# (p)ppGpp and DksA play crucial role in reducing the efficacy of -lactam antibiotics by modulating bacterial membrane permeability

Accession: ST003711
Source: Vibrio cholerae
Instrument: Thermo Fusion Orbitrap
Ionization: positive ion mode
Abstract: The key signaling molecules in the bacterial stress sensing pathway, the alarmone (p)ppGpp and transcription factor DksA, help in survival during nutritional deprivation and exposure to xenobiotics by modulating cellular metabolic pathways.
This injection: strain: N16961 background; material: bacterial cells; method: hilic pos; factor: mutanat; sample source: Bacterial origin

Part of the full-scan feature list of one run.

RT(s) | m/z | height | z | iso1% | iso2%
1222 | 536.604 | 4.6e3 | - | - | -
1224 | 226.821 | 1.5e4 | - | - | -
1224 | 215.223 | 9.7e3 | - | - | -
1224 | 221.138 | 4.6e3 | - | - | -
1224 | 907.260 | 4.6e3 | - | - | -
1225 | 258.279 | 2.3e4 | - | - | -
1225 | 318.725 | 1.9e4 | - | - | -
1225 | 200.997 | 9.0e3 | - | - | -
1225 | 684.614 | 8.5e3 | - | - | -
1225 | 450.616 | 7.0e3 | - | - | -
1225 | 434.313 | 6.4e3 | - | - | -
1225 | 155.974 | 5.9e3 | - | - | -
1225 | 172.170 | 4.4e3 | - | - | -
1227 | 269.814 | 6.5e3 | - | - | -
1227 | 378.681 | 6.5e3 | - | - | -
1229 | 300.753 | 1.5e4 | - | - | -
1229 | 116.071 | 5.7e3 | - | - | -
1229 | 392.288 | 5.5e3 | - | - | -
1229 | 906.260 | 5.3e3 | - | - | -
1231 | 398.673 | 1.1e4 | - | - | -
1231 | 343.746 | 4.7e3 | - | - | -
1231 | 330.949 | 4.5e3 | - | - | -
1232 | 94.930 | 4.8e4 | - | - | -
1232 | 268.238 | 1.3e4 | - | - | -
1232 | 304.748 | 7.5e3 | - | - | -
1232 | 249.196 | 6.8e3 | - | - | -
1232 | 456.632 | 4.7e3 | - | - | -
1232 | 705.543 | 4.6e3 | - | - | -
1234 | 374.686 | 9.1e3 | - | - | -
1234 | 286.777 | 6.2e3 | - | - | -
1234 | 534.559 | 5.6e3 | - | - | -
1234 | 146.081 | 5.3e3 | - | - | -
1234 | 284.780 | 4.5e3 | - | - | -
1236 | 584.933 | 2.7e4 | 1 | 40 | -
1236 | 334.112 | 2.0e4 | - | - | -
1236 | 302.751 | 1.5e4 | - | - | -
1236 | 376.684 | 1.3e4 | - | - | -
1236 | 607.949 | 1.1e4 | - | - | -
1236 | 566.922 | 1.1e4 | - | - | -
1236 | 458.629 | 1.0e4 | - | - | -
1236 | 505.184 | 5.7e3 | - | - | -
1238 | 254.223 | 2.9e4 | - | - | -
1238 | 247.181 | 1.6e4 | - | - | -
1238 | 392.658 | 9.0e3 | - | - | -
1238 | 476.600 | 5.6e3 | - | - | -
1240 | 360.709 | 7.1e3 | - | - | -
1241 | 316.727 | 1.6e4 | - | - | -
1241 | 364.342 | 5.2e3 | - | - | -
1243 | 556.442 | 5.9e3 | - | - | -
1243 | 209.201 | 5.0e3 | - | - | -
1243 | 237.196 | 4.6e3 | - | - | -
1245 | 240.207 | 1.9e4 | - | - | -
1245 | 213.196 | 1.3e4 | - | - | -
1245 | 460.626 | 6.3e3 | - | - | -
1245 | 227.212 | 5.2e3 | - | - | -
1245 | 345.744 | 4.6e3 | - | - | -
1247 | 382.699 | 1.1e4 | - | - | -
1247 | 200.184 | 5.7e3 | - | - | -
1247 | 157.170 | 5.4e3 | - | - | -
1248 | 320.722 | 8.0e3 | - | - | -
1250 | 394.347 | 5.8e3 | - | - | -
1250 | 115.050 | 5.1e3 | - | - | -
1250 | 558.585 | 5.1e3 | - | - | -
1252 | 226.191 | 4.1e4 | 1 | 16 | -
1252 | 199.001 | 2.5e4 | - | - | -
1252 | 200.997 | 1.1e4 | - | - | -
1254 | 314.799 | 7.2e3 | - | - | -
1255 | 212.176 | 1.7e4 | - | - | -
1255 | 212.118 | 7.8e3 | - | - | -
1255 | 586.497 | 4.8e3 | - | - | -
1257 | 185.165 | 1.7e4 | - | - | -
1257 | 153.139 | 5.7e3 | - | - | -
1257 | 240.866 | 5.5e3 | - | - | -
1257 | 717.399 | 5.4e3 | - | - | -
1259 | 182.190 | 1.2e4 | - | - | -
1259 | 90.055 | 5.0e3 | - | - | -
1261 | 206.154 | 7.2e3 | - | - | -
1261 | 293.196 | 5.0e3 | - | - | -
1261 | 794.723 | 4.9e3 | - | - | -
1263 | 898.786 | 5.0e3 | - | - | -
1263 | 510.580 | 4.6e3 | - | - | -
1266 | 796.738 | 4.9e3 | - | - | -
1266 | 448.687 | 4.9e3 | - | - | -
1268 | 190.823 | 6.4e3 | - | - | -
1268 | 663.435 | 6.2e3 | - | - | -
1268 | 329.765 | 6.1e3 | - | - | -
1268 | 269.211 | 5.2e3 | - | - | -
1268 | 614.450 | 4.9e3 | - | - | -
1268 | 570.535 | 4.8e3 | - | - | -
1268 | 425.663 | 4.7e3 | - | - | -
1268 | 750.336 | 4.6e3 | - | - | -
1270 | 155.154 | 6.6e3 | - | - | -
1270 | 192.175 | 6.0e3 | - | - | -
1270 | 631.487 | 5.5e3 | - | - | -
1270 | 191.118 | 5.1e3 | - | - | -
1270 | 361.982 | 5.1e3 | - | - | -
1270 | 662.426 | 4.5e3 | - | - | -
1271 | 133.086 | 6.0e3 | - | - | -
1271 | 512.416 | 5.2e3 | - | - | -
1273 | 235.190 | 5.5e3 | - | - | -
